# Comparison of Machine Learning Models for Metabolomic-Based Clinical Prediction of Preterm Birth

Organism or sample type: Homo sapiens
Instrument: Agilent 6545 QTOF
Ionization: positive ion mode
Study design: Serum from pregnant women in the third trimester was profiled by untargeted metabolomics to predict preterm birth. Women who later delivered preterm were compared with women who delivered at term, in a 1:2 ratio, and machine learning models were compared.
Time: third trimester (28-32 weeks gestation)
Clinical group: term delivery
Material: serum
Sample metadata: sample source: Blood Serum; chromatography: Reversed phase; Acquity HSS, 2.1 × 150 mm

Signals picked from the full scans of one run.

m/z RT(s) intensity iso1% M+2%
416.216 266 7.2e2 - -
183.101 266 1.9e3 - -
973.562 266 1.6e3 27 -
816.459 266 1.1e3 - -
848.486 266 2.5e3 - -
171.099 266 1.7e3 - -
195.063 266 9.3e2 - -
989.565 267 4.6e3 - -
746.418 267 1.7e3 77 25
663.381 267 1.1e3 - -
749.381 267 8.0e2 - -
746.915 267 7.6e2 51 -
892.512 267 1.9e3 49 -
875.504 267 1.5e3 - -
475.289 267 1.2e3 52 -
726.402 267 1.1e3 - -
347.159 267 1.1e3 - -
275.136 267 5.8e3 12 -
242.149 267 1.0e3 - -
505.270 267 8.6e2 46 -
253.153 267 7.4e2 - -
455.261 268 5.5e3 22 -
209.115 268 1.7e3 - -
506.276 268 9.5e2 55 -
874.502 268 2.9e3 - -
285.129 268 1.9e3 - -
212.118 268 1.2e3 - -
476.300 268 9.6e2 - -
624.336 268 8.1e2 - -
257.098 268 4.8e3 12 -
345.150 268 8.4e2 - -
990.568 269 2.3e3 - -
514.306 269 1.7e3 23 -
251.088 269 1.4e3 - -
254.174 269 1.0e3 - -
274.200 269 8.8e2 - -
258.131 269 1.7e3 - -
223.153 269 4.1e3 13 -
407.223 269 2.4e3 19 -
131.054 269 1.1e3 - -
483.286 269 9.6e2 - -
553.308 269 8.9e2 - -
155.106 269 8.4e2 - -
185.128 270 3.6e3 12 -
242.107 270 8.4e2 - -
935.526 270 7.5e2 - -
103.075 270 7.3e2 - -
511.287 270 1.1e3 - -
344.193 270 1.1e3 - -
802.450 270 7.3e2 - -
552.806 270 1.2e3 - -
849.488 270 1.1e3 - -
494.275 270 7.9e2 49 -
175.074 271 2.3e3 - -
179.067 271 2.0e3 - -
260.154 271 2.4e3 15 -
194.115 271 1.9e3 - -
530.824 271 1.1e3 65 -
541.814 271 8.7e2 - -
987.557 271 8.7e2 - -
837.470 271 8.7e2 - -
222.110 271 8.5e2 - -
986.571 272 1.1e3 - -
857.486 272 9.6e2 - -
608.841 272 7.8e2 - -
566.329 272 3.9e3 30 9
197.115 272 2.4e3 - -
207.098 272 2.0e3 - -
934.523 272 1.4e3 - -
289.160 272 1.4e3 - -
191.029 272 7.9e2 - -
985.569 273 1.8e3 - -
608.340 273 1.5e3 45 -
166.086 273 1.2e3 - -
561.810 273 1.4e3 51 -
123.044 273 1.3e3 - -
858.486 273 1.0e3 - -
890.501 273 8.4e2 - -
560.805 273 8.1e2 63 -
959.554 274 1.6e3 - -
617.345 274 1.2e3 63 -
248.125 274 1.1e3 - -
142.122 274 9.4e2 - -
111.080 274 8.6e2 - -
170.117 274 2.1e3 - -
129.091 274 4.6e3 8 -
588.373 274 3.7e3 34 -
253.141 274 1.6e3 - -
673.380 274 7.6e2 - -
240.156 275 2.0e3 - -
294.691 275 1.4e3 51 -
195.099 275 4.3e3 - -
313.664 275 1.1e3 - -
180.102 275 8.6e2 - -
513.267 275 8.5e2 - -
960.555 275 8.2e2 - -
224.127 275 7.4e2 - -
358.208 275 1.4e3 - -
586.357 275 9.6e2 73 -
616.340 275 8.6e2 60 -
